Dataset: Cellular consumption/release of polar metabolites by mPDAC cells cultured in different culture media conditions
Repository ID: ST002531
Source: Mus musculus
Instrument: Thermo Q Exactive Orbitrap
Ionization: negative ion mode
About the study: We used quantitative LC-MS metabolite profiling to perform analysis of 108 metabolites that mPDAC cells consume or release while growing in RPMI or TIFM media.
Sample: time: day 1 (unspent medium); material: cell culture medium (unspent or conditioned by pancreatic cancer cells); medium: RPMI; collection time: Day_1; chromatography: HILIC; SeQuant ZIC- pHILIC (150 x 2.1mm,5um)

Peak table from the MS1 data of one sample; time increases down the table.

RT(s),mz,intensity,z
286,192.035,2.9e4,-
286,420.858,2.0e4,-
286,292.142,2.0e4,-
286,393.997,1.7e4,-
288,337.901,2.8e4,-
288,474.846,2.1e4,-
288,376.894,2.0e4,-
289,553.854,2.5e4,-
289,227.999,2.3e4,-
290,248.082,2.1e4,-
290,335.050,1.9e4,-
291,90.019,1.8e5,-
291,159.546,2.8e4,-
291,662.395,2.0e4,-
292,135.946,6.5e4,-
292,118.034,5.3e4,-
292,87.009,3.9e4,-
292,280.117,3.0e4,-
292,156.068,2.7e4,-
292,93.010,2.0e4,-
292,220.104,1.7e4,-
294,94.978,4.2e4,-
294,379.912,2.5e4,-
294,343.066,2.1e4,-
296,389.094,4.1e4,-
296,275.937,2.5e4,-
297,336.901,1.0e5,-
297,141.925,4.5e4,-
297,159.538,3.1e4,-
297,133.925,2.6e4,-
299,177.042,6.2e4,-
299,185.014,5.6e4,-
299,94.985,3.8e4,-
299,125.901,2.7e4,-
299,424.007,2.6e4,-
300,284.943,1.0e5,-
300,335.905,2.7e4,-
300,362.921,2.4e4,-
300,553.806,1.9e4,-
301,335.019,1.8e4,-
301,255.883,1.8e4,-
302,450.986,2.1e4,-
302,137.988,1.8e4,-
302,112.972,1.7e4,-
303,76.971,1.4e5,-
305,277.020,9.2e4,-
305,638.155,2.6e4,-
306,142.052,4.3e4,-
306,104.004,2.3e4,-
306,94.986,1.8e4,-
306,159.598,1.8e4,-
307,298.916,8.3e4,-
307,292.894,1.7e4,-
308,400.058,5.4e4,-
308,149.048,4.9e4,-
308,236.095,2.8e4,-
308,399.061,1.7e4,-
309,865.177,2.0e4,-
309,281.101,1.9e4,-
311,94.990,2.2e4,-
312,392.072,7.2e4,-
312,159.540,3.4e4,-
312,148.045,2.9e4,-
312,409.088,2.3e4,-
312,146.026,1.7e4,-
312,423.934,1.7e4,-
313,401.102,3.8e4,-
313,322.080,3.6e4,-
313,233.976,2.4e4,-
313,331.110,1.9e4,-
313,340.995,1.8e4,-
313,400.871,1.7e4,-
314,134.037,7.0e4,-
314,500.093,3.3e4,-
314,865.192,1.8e4,-
317,417.049,4.3e4,-
317,235.074,2.1e4,-
318,262.095,2.0e4,-
319,243.083,1.7e5,1
319,258.917,7.9e4,-
319,257.921,2.4e4,-
319,335.019,2.2e4,-
319,152.048,1.8e4,-
320,334.899,5.0e4,-
320,94.985,2.8e4,-
320,164.064,2.4e4,-
320,164.079,2.1e4,-
320,662.395,1.9e4,-
321,84.952,9.3e4,-
321,145.025,6.9e4,-
321,221.156,1.7e4,-
323,206.049,2.0e4,-
324,416.018,6.0e4,-
324,148.008,3.4e4,-
324,140.979,2.0e4,-
324,114.020,1.8e4,-
325,260.061,8.7e4,-
325,351.135,4.1e4,-
325,141.925,3.6e4,-
325,162.961,3.1e4,-
325,248.056,2.2e4,-
325,148.063,1.9e4,-
326,76.971,1.5e5,-
326,153.088,6.0e4,-
326,204.066,2.8e4,-
326,638.144,2.5e4,-
326,165.070,2.2e4,-
326,190.039,2.1e4,-
327,133.062,8.9e4,-
327,147.046,8.3e4,-
327,348.973,2.9e4,-
327,294.182,1.8e4,-
329,173.103,4.6e4,-
329,170.033,3.8e4,-
330,135.069,1.1e5,-
330,340.036,3.8e4,-
330,179.086,3.3e4,-
330,638.163,2.5e4,-
330,263.999,2.3e4,-
330,93.010,1.9e4,-
330,94.989,1.7e4,-
331,77.015,6.3e4,-
331,115.004,3.3e4,-
331,253.077,2.2e4,-
331,190.020,2.1e4,-
331,94.972,2.0e4,-
332,116.026,2.1e4,-
332,166.019,1.9e4,-
332,138.021,1.7e4,-
333,181.052,4.1e4,-
335,265.077,5.0e4,-
335,192.034,2.1e4,-
335,260.131,1.9e4,-
338,314.124,2.5e4,-
339,208.063,5.9e4,-
339,178.019,2.5e4,-
339,382.030,2.0e4,-
341,332.862,2.4e4,-
341,164.037,2.0e4,-
341,244.061,1.8e4,-
342,202.110,1.1e5,-
342,78.919,2.8e4,-
342,423.940,1.7e4,-
343,171.034,4.0e4,-
343,137.942,3.2e4,-
343,400.017,3.1e4,-
343,94.991,2.3e4,-
343,338.898,1.7e4,-
344,209.117,7.2e4,-
344,196.912,4.2e4,-
344,210.933,3.9e4,-
344,94.985,3.7e4,-
344,638.150,2.7e4,-
344,224.092,1.8e4,-
345,173.959,1.4e5,-
345,91.041,6.8e4,-
345,119.051,6.6e4,-
345,474.095,4.3e4,1
345,159.539,3.5e4,-
345,324.036,2.4e4,-
345,383.083,2.1e4,-
345,458.843,1.7e4,-
347,192.913,1.3e5,-
347,74.024,6.6e4,-
347,323.038,3.2e4,-
347,126.021,3.1e4,-
347,468.105,2.0e4,-
347,352.860,2.0e4,-
348,466.109,1.6e5,-
348,131.037,1.2e5,-
348,254.884,1.2e5,-
348,196.905,1.1e5,-
348,274.882,6.2e4,-
348,147.069,5.3e4,-
348,106.051,4.8e4,-
348,485.137,4.1e4,-
348,198.025,4.1e4,-
348,270.891,4.1e4,2
348,351.863,3.3e4,-
348,396.117,3.3e4,-
348,290.896,3.3e4,-
348,93.047,2.6e4,-
348,176.896,2.1e4,-
348,321.036,1.8e4,-
349,252.886,1.2e5,-
349,208.936,8.2e4,-
349,337.031,4.6e4,-
349,332.014,3.3e4,-
349,428.841,3.2e4,-
349,424.047,3.0e4,-
349,163.064,2.9e4,-
349,234.923,1.8e4,-
349,99.926,1.7e4,-
350,76.971,1.5e5,-
350,158.047,1.9e4,-
350,255.883,1.7e4,-
351,273.885,1.5e5,-
351,517.041,7.6e4,1
351,310.904,6.4e4,1
351,467.110,4.4e4,-
